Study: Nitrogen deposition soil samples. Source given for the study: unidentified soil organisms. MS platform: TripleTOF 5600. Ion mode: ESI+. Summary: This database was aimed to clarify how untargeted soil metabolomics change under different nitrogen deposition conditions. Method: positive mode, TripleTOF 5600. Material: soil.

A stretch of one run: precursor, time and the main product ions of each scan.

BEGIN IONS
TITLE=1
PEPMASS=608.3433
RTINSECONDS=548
608.3472 999
590.4134 513
177.0553 394
573.4364 114
178.0559 99
591.4614 80
590.5045 72
393.3488 71
230.0340 68
555.4316 56
591.3990 43
145.0305 43
573.4087 43
573.5000 43
295.2336 41
427.3372 37
146.0338 36
335.2456 33
END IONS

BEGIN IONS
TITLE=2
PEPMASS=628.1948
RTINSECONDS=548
355.0715 999
371.1035 618
267.0010 390
281.0527 278
223.0657 246
341.0215 190
445.1221 184
429.0899 149
207.0337 120
73.0484 95
297.0850 92
593.1506 37
372.1025 34
149.0450 26
611.4208 25
265.0273 23
241.0725 21
610.4991 21
END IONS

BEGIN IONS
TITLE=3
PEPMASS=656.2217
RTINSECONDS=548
603.4848 999
341.0193 751
267.0023 628
621.4741 338
207.0315 260
139.1087 213
281.0569 189
291.1883 154
191.0982 125
147.0628 82
281.0385 76
213.0918 66
107.0854 47
46.0724 31
END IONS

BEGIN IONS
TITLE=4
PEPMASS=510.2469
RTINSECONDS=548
510.2411 999
163.0750 740
107.0484 658
475.2074 656
145.0632 510
133.0644 509
492.4070 314
181.0835 310
475.3904 309
343.1423 295
343.1676 295
475.3550 231
91.0539 220
193.0853 147
105.0729 145
325.1440 128
237.1108 109
207.0983 102
END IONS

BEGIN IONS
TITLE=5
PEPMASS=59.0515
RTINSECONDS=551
43.0202 999
42.0146 115
53.0025 79
44.0289 77
42.8908 46
END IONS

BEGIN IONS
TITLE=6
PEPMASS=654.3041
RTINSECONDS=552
654.3019 999
637.4942 616
217.1547 282
421.3322 274
619.4479 215
393.3511 162
195.0400 161
619.4811 143
538.4315 134
538.4127 122
636.4010 97
72.0839 89
133.0633 77
86.0965 75
636.5168 73
601.4708 71
185.1622 65
213.1675 63
END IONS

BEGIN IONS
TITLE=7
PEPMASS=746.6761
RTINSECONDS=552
665.5929 999
701.6133 428
384.3248 355
401.3513 353
683.5986 207
746.6743 45
355.2980 38
666.6025 27
END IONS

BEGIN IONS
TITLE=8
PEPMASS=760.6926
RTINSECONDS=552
665.5984 999
701.6203 469
384.3271 400
401.3549 370
683.6107 226
760.7028 92
355.2981 41
END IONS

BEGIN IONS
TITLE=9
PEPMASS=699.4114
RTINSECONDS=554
663.5858 999
681.5967 692
401.3568 385
384.3228 327
682.5098 313
663.5595 231
399.3341 222
400.3269 180
681.6414 123
384.3412 101
382.3058 100
417.3344 96
681.5592 89
159.1237 81
119.0878 75
285.2106 58
311.3002 53
399.3573 51
END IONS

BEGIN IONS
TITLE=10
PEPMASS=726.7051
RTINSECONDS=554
645.6280 999
681.6505 771
663.6351 330
381.3859 266
364.3575 65
100.1142 26
END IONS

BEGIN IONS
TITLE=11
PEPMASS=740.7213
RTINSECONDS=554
645.6254 999
681.6438 779
381.3809 356
663.6378 237
364.3552 76
645.6790 31
441.3958 25
100.1115 23
646.6330 23
682.6446 23
705.5463 21
664.6514 20
END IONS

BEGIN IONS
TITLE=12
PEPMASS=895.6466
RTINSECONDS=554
195.0363 999
895.6341 584
701.6111 558
665.5958 394
683.5862 153
381.3763 142
384.3210 126
645.6290 102
116.9671 83
381.4026 83
740.5662 82
683.6093 74
401.3626 69
364.3607 65
401.3446 65
877.6515 60
828.5068 58
740.5967 55
END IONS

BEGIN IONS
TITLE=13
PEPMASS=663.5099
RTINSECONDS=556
645.6274 999
381.3793 409
663.5173 214
447.3583 115
100.1115 90
419.3437 74
645.4622 74
364.3436 62
217.1496 59
628.4747 54
419.3546 44
86.0978 40
72.0795 25
END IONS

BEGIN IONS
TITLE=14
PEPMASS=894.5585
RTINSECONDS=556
726.6417 999
645.6299 890
726.6045 841
645.6112 793
381.4036 534
681.6903 408
381.3722 305
503.3368 175
475.3137 170
841.6514 113
759.4379 108
423.2735 80
END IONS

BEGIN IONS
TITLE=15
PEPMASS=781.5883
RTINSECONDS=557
646.6352 999
682.6608 539
723.5976 483
681.6330 222
746.5823 212
723.6257 209
664.6317 200
682.6268 184
645.6266 173
682.6436 146
728.5543 144
411.3622 138
763.5572 94
382.3842 85
763.5952 80
592.5549 77
411.3308 74
764.4886 67
END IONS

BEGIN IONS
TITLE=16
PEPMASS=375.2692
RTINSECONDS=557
375.2689 999
211.1115 830
193.1023 251
183.1169 199
207.1209 189
105.0764 177
285.3026 167
91.0562 149
178.0790 143
213.1313 108
340.3327 91
117.0708 89
157.1009 82
251.1487 78
249.1627 78
129.0715 75
95.0838 72
69.0707 68
END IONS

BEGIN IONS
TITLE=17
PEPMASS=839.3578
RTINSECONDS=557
284.2963 999
839.3466 800
637.3949 305
804.5789 33
228.2367 24
790.3379 22
88.0767 22
END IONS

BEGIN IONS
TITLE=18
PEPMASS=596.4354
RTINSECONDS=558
284.2950 999
285.2982 246
286.3018 179
312.3189 115
311.3125 105
310.3127 103
287.3040 51
313.3208 40
275.2706 30
296.2874 24
END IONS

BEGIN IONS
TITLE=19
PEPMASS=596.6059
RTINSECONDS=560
286.3022 999
285.2985 664
312.3157 539
311.3158 371
284.2964 362
287.3062 359
313.3198 182
310.3113 163
295.2919 80
294.2876 76
276.2773 65
277.2789 52
293.2870 34
296.2912 33
275.2765 31
121.1007 26
109.1023 25
114.0914 23
END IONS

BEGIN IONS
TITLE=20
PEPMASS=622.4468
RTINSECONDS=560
312.3175 999
311.3155 784
310.3100 370
313.3188 362
294.2877 149
295.2914 116
293.2894 98
277.2810 89
276.2781 78
275.2715 65
286.2968 52
97.1019 48
622.4446 44
296.2969 41
135.1149 37
82.0740 37
285.2964 34
284.2956 34
END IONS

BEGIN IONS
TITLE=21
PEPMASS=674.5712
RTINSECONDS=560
149.0246 999
391.2824 543
332.3017 401
167.0358 222
279.1655 184
639.5630 124
332.2783 123
71.0879 119
113.1326 118
462.3379 105
391.3223 73
95.0896 72
638.5480 62
401.3509 49
656.4877 31
561.4343 29
416.3282 25
284.3060 21
END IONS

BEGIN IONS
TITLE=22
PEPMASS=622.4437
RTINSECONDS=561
312.3183 999
311.3148 859
310.3119 399
313.3203 386
284.2941 261
294.2883 150
295.2917 133
276.2789 115
277.2797 92
293.2836 73
275.2742 60
296.2952 56
97.1020 53
135.1175 37
83.0874 37
121.1007 34
278.2860 33
95.0862 30
END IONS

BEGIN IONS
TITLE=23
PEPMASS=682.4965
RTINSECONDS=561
646.6301 999
664.6407 257
382.3863 254
381.3845 131
365.3601 67
364.3558 47
310.3115 40
100.1123 40
END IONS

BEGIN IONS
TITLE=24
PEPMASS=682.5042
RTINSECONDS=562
646.6312 999
664.6423 268
382.3884 249
381.3861 123
365.3616 61
364.3561 58
100.1129 46
310.3105 36
END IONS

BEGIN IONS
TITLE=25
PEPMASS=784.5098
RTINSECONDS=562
310.3103 999
784.5060 625
646.6262 524
382.3855 466
381.3779 346
357.2817 212
293.2833 210
163.0775 143
749.5576 139
699.4698 134
475.2125 118
365.3628 110
766.5657 100
109.1047 91
145.0648 83
713.6011 77
217.1553 75
277.2210 72
END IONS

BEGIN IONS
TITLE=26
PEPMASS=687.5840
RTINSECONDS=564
574.4181 999
669.6098 981
651.5666 367
528.4072 301
415.3237 293
387.3478 292
461.3423 253
385.3273 240
634.5204 220
657.5069 201
623.4169 196
339.2867 185
378.2871 170
655.4545 168
534.4184 161
388.3408 155
403.3603 140
669.6534 135
END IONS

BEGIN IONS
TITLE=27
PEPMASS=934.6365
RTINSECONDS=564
934.6323 999
749.4164 418
527.2947 265
693.3582 265
805.4767 199
581.2283 198
637.2881 198
471.2324 184
731.4095 174
675.3405 167
415.1703 154
619.2828 131
563.2211 113
583.3453 68
731.3753 62
861.5488 57
639.4024 45
219.1686 41
END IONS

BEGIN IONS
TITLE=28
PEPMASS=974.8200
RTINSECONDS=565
665.5177 999
245.1857 225
552.4308 170
421.3452 164
637.5167 96
358.2697 66
310.3074 56
227.1716 45
665.4442 43
438.3732 39
421.3692 31
629.4602 31
691.5467 27
665.4096 24
86.0968 24
END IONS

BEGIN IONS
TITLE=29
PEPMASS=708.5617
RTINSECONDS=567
691.5403 999
245.1853 482
578.4565 375
447.3563 351
86.0976 181
419.3611 144
465.3745 134
673.5454 108
386.3471 90
200.1656 78
708.5530 77
199.1796 72
427.2859 72
550.4546 65
419.3753 56
227.1758 50
663.5428 50
464.3825 48
END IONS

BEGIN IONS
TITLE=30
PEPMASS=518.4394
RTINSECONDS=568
483.4054 999
465.3965 451
373.3397 107
441.3787 77
409.3670 67
81.0726 59
391.3511 58
149.1304 54
297.2833 51
85.1017 47
345.3559 41
465.3669 40
107.0894 38
83.0812 34
363.3587 28
361.1906 28
177.0504 24
249.0808 23
END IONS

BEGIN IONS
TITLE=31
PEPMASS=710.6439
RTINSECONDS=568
401.3415 999
674.6518 127
675.5524 123
665.5212 118
692.5775 94
693.5383 94
86.0978 74
383.3398 71
562.4328 70
692.6711 69
427.3654 67
674.6758 63
552.4336 61
245.1870 59
365.3511 56
693.5056 51
435.3636 48
409.4237 46
END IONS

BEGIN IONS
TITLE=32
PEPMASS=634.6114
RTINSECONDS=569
310.3109 999
293.2863 180
275.2764 140
617.4202 95
149.1346 81
324.3145 55
302.1475 53
617.4459 50
616.4846 50
83.0866 44
81.0734 42
97.1021 42
291.2413 41
123.1230 40
599.4825 40
125.1355 36
135.1180 35
111.1180 34
END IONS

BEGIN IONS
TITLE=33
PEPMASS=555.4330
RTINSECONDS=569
555.4288 999
351.2409 254
133.0683 64
67.0576 61
423.3680 51
147.0803 45
80.0501 33
133.0996 28
298.3210 21
END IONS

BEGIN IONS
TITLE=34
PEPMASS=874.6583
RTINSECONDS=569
676.5770 999
658.5754 674
412.3573 165
838.6432 147
384.3276 132
839.5810 107
712.5952 88
874.6663 75
838.6122 70
429.3823 61
694.5886 60
856.6085 52
838.7076 52
563.4592 45
821.5754 44
278.2437 43
401.3583 41
279.2335 32
END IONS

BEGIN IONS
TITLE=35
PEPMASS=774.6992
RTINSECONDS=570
751.6303 999
693.6328 470
729.6418 419
774.6931 224
412.3591 159
756.5658 141
401.3515 126
701.6227 115
665.6057 97
384.3264 81
756.6624 76
711.6268 74
703.5486 68
751.6780 55
665.5765 51
184.0741 48
310.3022 45
711.5862 42
END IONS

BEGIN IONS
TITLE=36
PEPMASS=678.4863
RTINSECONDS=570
661.4475 999
310.3169 354
625.4686 324
661.4144 222
661.5161 222
660.4883 222
660.5465 222
369.3745 221
625.4009 216
135.1118 201
121.1030 158
175.0919 152
351.2757 108
349.2350 108
95.0869 84
189.1682 79
377.3148 56
123.1153 48
END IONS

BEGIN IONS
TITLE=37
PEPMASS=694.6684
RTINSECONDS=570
310.3112 999
293.2819 229
676.5984 162
275.2783 118
676.5292 116
659.5193 91
623.5656 74
97.0995 73
411.4301 48
352.2847 45
395.3308 35
385.3353 35
205.1924 34
179.1767 32
177.1670 32
658.5424 30
135.1145 27
121.1033 26
END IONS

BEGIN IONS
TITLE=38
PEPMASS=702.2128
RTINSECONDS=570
666.5985 999
385.3300 331
402.3566 280
684.6102 217
384.3259 169
355.0702 146
665.5975 111
371.1022 97
341.0181 80
401.3540 79
429.0875 61
445.1207 57
281.0520 50
266.9986 40
667.6087 37
355.2982 35
223.0658 34
356.3027 29
END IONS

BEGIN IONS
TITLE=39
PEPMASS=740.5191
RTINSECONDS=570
645.6262 999
431.1707 509
681.6503 399
385.3304 356
384.3219 262
663.6464 209
666.5988 186
740.5107 171
687.5034 151
381.3792 145
687.5628 145
722.6207 142
705.5524 140
355.0779 122
401.3490 120
453.3075 92
368.3057 78
356.2965 77
END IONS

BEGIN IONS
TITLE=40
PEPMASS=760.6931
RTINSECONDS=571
665.6011 999
701.6093 565
384.3250 341
401.3518 272
683.6061 249
751.6252 142
707.5372 66
751.6713 57
760.6935 46
743.5859 45
367.3045 36
355.3032 35
666.6046 30
684.5968 25
651.5071 24
725.4578 22
END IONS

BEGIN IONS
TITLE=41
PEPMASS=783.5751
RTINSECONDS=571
748.6091 999
384.3228 906
748.5164 615
665.5970 435
401.3651 394
747.5313 230
413.2574 228
355.3032 212
765.5239 155
748.6458 154
161.1346 143
219.1779 125
385.3314 110
423.3689 87
439.3417 59
159.1190 53
335.2836 51
END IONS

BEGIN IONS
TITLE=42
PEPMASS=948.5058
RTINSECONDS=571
542.2572 999
948.5029 615
705.3192 433
916.4756 349
460.3307 303
903.5023 253
541.2577 208
913.6749 191
931.6831 160
877.6050 125
871.4524 124
916.5256 96
461.3423 90
460.3463 90
542.2996 73
895.6261 63
157.0779 53
89.0652 50
END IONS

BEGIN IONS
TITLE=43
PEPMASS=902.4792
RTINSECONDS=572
540.2547 999
460.3286 477
902.4807 398
870.4366 348
687.3151 338
219.1751 111
870.4899 79
572.2775 76
443.3127 62
884.4484 51
489.2874 48
364.1711 42
529.4141 34
332.1344 33
120.0815 33
687.3574 32
607.3984 30
547.2892 28
END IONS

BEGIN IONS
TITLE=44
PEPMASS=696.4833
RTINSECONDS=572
679.5208 999
499.3966 654
678.6151 333
245.1882 308
661.5298 220
435.3577 212
660.6523 165
481.3801 163
660.6069 137
86.0952 128
227.1671 121
337.3321 118
678.5747 111
625.5480 107
696.4772 85
679.4554 83
661.4985 82
661.5903 82
END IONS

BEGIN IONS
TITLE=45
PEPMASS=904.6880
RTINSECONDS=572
542.2529 999
904.6876 884
460.3392 458
689.3235 419
887.6382 202
872.4576 201
872.4274 171
540.2629 126
515.2628 123
541.2750 119
543.2703 95
607.4055 92
443.3103 86
887.5624 81
868.7153 80
157.0816 77
120.0807 71
204.1193 49
END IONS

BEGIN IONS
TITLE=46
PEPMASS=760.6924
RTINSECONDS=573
723.5969 999
665.5919 904
701.6166 634
401.3500 225
384.3216 224
683.5995 200
760.6905 95
401.3699 72
384.3388 55
725.5911 25
END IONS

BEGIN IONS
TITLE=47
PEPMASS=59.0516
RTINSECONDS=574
43.0196 999
42.0133 217
59.0492 48
41.0425 37
44.0271 34
53.0014 32
51.9950 27
45.0006 25
END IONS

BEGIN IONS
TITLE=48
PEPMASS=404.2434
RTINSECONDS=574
163.0789 999
107.0485 871
147.0827 857
133.0651 849
404.2475 547
121.0638 512
105.0686 385
135.0796 316
145.0668 273
181.0863 244
237.1482 209
91.0559 144
131.1027 138
117.0707 131
115.0530 130
173.0910 119
119.0876 115
123.1184 101
END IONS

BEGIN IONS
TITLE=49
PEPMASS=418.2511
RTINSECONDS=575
201.1104 999
401.2175 674
111.0460 567
382.3567 329
46.0674 306
101.0583 303
183.1016 296
129.0554 248
401.2407 202
341.3106 186
57.0755 152
400.3726 135
55.0582 100
46.0729 46
71.0836 28
END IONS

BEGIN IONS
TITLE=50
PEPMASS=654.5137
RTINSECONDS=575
637.4943 999
449.3833 488
619.4544 390
178.0582 320
538.4265 279
163.0755 271
467.3795 240
325.1494 233
421.3768 190
619.4096 184
619.5211 184
601.4487 181
601.5110 181
591.4865 180
133.0666 160
185.1279 151
601.5613 136
307.2709 130
END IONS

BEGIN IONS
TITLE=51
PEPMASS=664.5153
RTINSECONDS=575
629.4800 999
337.2775 558
367.2459 318
293.2113 312
646.6336 268
629.5164 111
195.0301 93
423.3536 91
381.3918 87
646.5350 85
367.3213 64
310.3149 59
171.1053 58
559.3765 52
81.0687 50
192.1158 46
107.0857 46
86.0990 41
END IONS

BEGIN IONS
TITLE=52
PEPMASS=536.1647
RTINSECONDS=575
281.0534 999
147.0629 371
519.1379 228
326.9794 167
415.0486 156
207.0329 122
221.0902 114
341.0177 85
151.1107 57
133.1045 35
519.1176 35
80.0545 27
280.1725 26
173.0820 20
END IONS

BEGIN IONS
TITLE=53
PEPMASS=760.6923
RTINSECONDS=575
665.5961 999
701.6214 595
384.3280 355
401.3545 327
683.6105 270
386.3373 68
760.6827 42
367.3004 30
760.6942 27
742.6180 26
724.5085 26
604.3542 24
701.6724 23
693.6182 23
667.5981 20
END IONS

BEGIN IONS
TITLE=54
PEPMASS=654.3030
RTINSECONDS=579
654.3066 999
636.5481 235
618.5660 202
423.3705 175
325.1392 145
619.5502 141
163.0765 140
145.0617 136
133.0677 122
619.4876 91
636.5117 82
555.4781 76
453.3379 69
105.0742 62
619.4669 61
135.1237 57
107.0497 54
637.5242 41
END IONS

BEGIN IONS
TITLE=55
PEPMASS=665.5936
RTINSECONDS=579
647.6420 999
665.5944 616
384.3289 468
381.3799 387
401.3567 230
383.4013 168
449.3697 139
647.5165 104
630.4817 91
566.4489 86
105.0718 79
217.1600 77
131.0848 75
421.3876 74
100.1112 72
355.3047 60
647.5753 52
367.2989 52
END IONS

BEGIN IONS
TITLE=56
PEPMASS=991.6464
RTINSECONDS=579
991.6595 999
582.2888 817
596.3036 462
956.7386 195
938.6463 193
564.2726 187
451.3373 134
938.6852 97
920.6838 96
596.3281 77
973.6701 49
582.3195 38
578.2892 38
354.1793 30
161.1300 20
END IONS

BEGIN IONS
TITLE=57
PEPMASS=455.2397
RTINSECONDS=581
95.0852 999
438.3925 883
420.3926 741
121.1088 530
97.1006 356
137.1331 282
135.1227 280
437.3305 252
437.3660 252
109.1050 252
END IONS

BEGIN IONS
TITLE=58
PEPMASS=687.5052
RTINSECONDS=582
687.4972 999
669.6191 230
387.3456 178
669.5781 132
388.3391 93
386.3292 79
669.6527 61
652.5131 56
385.3275 50
386.3495 47
651.5967 47
651.5729 42
669.4647 38
387.3259 36
589.4126 35
403.3565 33
105.0707 32
405.3700 29
END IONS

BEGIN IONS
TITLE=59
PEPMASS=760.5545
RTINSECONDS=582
665.5942 999
701.6136 643
401.3519 303
384.3259 236
683.5992 202
760.5499 139
707.5542 47
355.3057 38
702.6389 32
580.4803 28
687.6434 24
742.5420 21
END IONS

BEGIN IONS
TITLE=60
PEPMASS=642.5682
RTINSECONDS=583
579.4895 999
625.4038 943
105.0701 868
625.4387 627
642.5739 507
589.4641 270
281.2440 199
626.4203 186
505.3504 167
607.4730 165
129.0552 152
624.5411 111
607.4952 110
607.5187 110
588.5608 108
385.2795 87
385.2972 87
95.0840 87
END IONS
